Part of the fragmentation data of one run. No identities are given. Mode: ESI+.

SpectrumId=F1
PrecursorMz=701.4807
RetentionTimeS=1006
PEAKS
109.1002 <9>
121.0994 <3>
123.1195 <4>
135.1167 <6>
149.1320 <7>
163.1445 <3>
177.1601 <4>
193.1223 <5>
247.1716 <8>
257.2296 <6>
258.2319 <3>
267.2071 <3>
285.2224 <17>
301.2181 <9>
303.2298 <100>
304.2333 <15>
319.2190 <3>
321.2458 <7>

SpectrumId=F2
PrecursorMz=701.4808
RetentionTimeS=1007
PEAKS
95.0860 <4>
107.0810 <4>
109.1008 <9>
123.1170 <4>
135.1164 <6>
149.1314 <4>
163.1445 <5>
175.1455 <4>
247.1706 <5>
257.2207 <6>
267.2126 <5>
285.2224 <15>
301.2162 <8>
303.2299 <100>
304.2341 <14>
305.2351 <5>
321.2358 <5>
605.4575 <4>

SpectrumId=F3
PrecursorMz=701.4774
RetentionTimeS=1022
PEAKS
109.0984 <8>
123.1159 <10>
149.1420 <7>
151.1436 <6>
163.1514 <7>
207.1338 <8>
209.1715 <6>
247.1674 <11>
267.2128 <8>
285.2241 <20>
301.2792 <10>
303.2311 <100>
304.2329 <27>
305.2342 <6>
319.2187 <6>
321.2416 <7>
605.4388 <13>
606.4581 <7>

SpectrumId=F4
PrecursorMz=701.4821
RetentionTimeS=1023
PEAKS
81.0686 <6>
95.0844 <6>
109.0981 <13>
147.1119 <6>
149.0934 <6>
149.1270 <11>
163.1445 <8>
179.1121 <6>
257.2229 <13>
267.2200 <10>
285.2176 <17>
301.2094 <6>
303.2315 <100>
304.2318 <29>
305.2906 <6>
321.2383 <9>
606.4727 <6>
701.4879 <26>

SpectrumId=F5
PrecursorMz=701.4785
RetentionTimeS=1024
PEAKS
95.0887 <9>
109.1018 <8>
121.1023 <7>
135.1151 <5>
149.1348 <10>
161.1410 <5>
167.1059 <6>
245.1823 <5>
247.1775 <6>
257.2306 <5>
263.1996 <6>
267.2097 <7>
285.2186 <13>
301.2121 <9>
303.2308 <100>
304.2329 <22>
319.2264 <6>
321.2438 <9>

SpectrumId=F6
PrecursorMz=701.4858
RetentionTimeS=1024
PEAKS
109.1024 <6>
123.1149 <6>
135.1171 <7>
147.1142 <7>
177.1686 <7>
201.1599 <6>
207.1328 <6>
247.1668 <9>
257.2205 <9>
263.2025 <6>
285.2193 <17>
285.2663 <7>
286.2206 <7>
301.2177 <27>
303.2295 <100>
304.2313 <20>
319.2262 <7>
321.2413 <14>

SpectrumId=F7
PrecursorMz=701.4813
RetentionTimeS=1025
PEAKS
95.0875 <10>
109.1007 <8>
147.1143 <12>
149.1326 <15>
181.1228 <9>
221.1470 <8>
245.1881 <8>
257.2210 <10>
267.2092 <9>
285.2196 <19>
301.2139 <95>
302.2200 <15>
303.2304 <100>
304.2411 <33>
305.2446 <13>
319.2317 <41>
320.2282 <10>
321.2382 <19>

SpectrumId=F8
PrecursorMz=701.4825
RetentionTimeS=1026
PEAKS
95.0851 <12>
107.0859 <11>
109.0993 <8>
135.1167 <11>
163.1454 <9>
207.1427 <9>
245.1824 <12>
255.2081 <15>
283.2038 <10>
285.2173 <13>
287.2329 <10>
301.2144 <100>
302.2200 <24>
303.2332 <78>
304.2337 <22>
305.2442 <11>
319.2232 <41>
320.2288 <10>

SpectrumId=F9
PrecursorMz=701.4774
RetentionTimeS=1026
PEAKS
95.0865 <14>
109.1001 <8>
123.1149 <8>
133.1001 <10>
163.1470 <10>
193.1225 <10>
255.2030 <10>
283.2043 <10>
285.2213 <8>
291.2234 <10>
301.2143 <100>
302.2205 <25>
303.2303 <60>
304.2365 <17>
305.2405 <10>
319.2260 <44>
320.2304 <11>
361.2291 <9>

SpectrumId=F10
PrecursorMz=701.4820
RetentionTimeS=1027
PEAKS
95.0841 <10>
107.0815 <9>
109.1000 <16>
149.1309 <7>
227.1745 <7>
245.1580 <7>
255.2061 <10>
257.2198 <7>
283.2059 <10>
301.2153 <100>
302.2182 <17>
303.2302 <47>
304.2345 <13>
305.2454 <10>
319.2247 <42>
320.2350 <9>
321.2397 <7>
361.2400 <6>

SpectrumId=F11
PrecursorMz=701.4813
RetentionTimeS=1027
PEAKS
95.0842 <11>
109.1026 <9>
145.0996 <6>
163.1450 <7>
227.1719 <7>
245.1496 <10>
255.2083 <15>
269.2210 <7>
273.2253 <9>
283.2073 <12>
301.2173 <100>
302.2196 <21>
303.2301 <36>
304.2278 <8>
305.2400 <10>
319.2250 <59>
320.2237 <7>
361.2384 <7>

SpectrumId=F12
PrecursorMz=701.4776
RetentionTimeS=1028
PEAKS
95.0856 <6>
109.1004 <8>
121.1004 <5>
123.1190 <5>
161.1303 <8>
193.1236 <7>
245.1502 <7>
255.2138 <6>
283.2029 <11>
285.2250 <5>
287.2360 <8>
301.2147 <100>
302.2216 <18>
303.2310 <20>
305.2459 <8>
319.2292 <32>
320.2285 <11>
321.2473 <5>

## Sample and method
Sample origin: Eremophila fraseri
Instrument: micrOTOF-Q II
Phylogenetic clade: h11
Setting: eremean
Material: leaf extract
Dataset: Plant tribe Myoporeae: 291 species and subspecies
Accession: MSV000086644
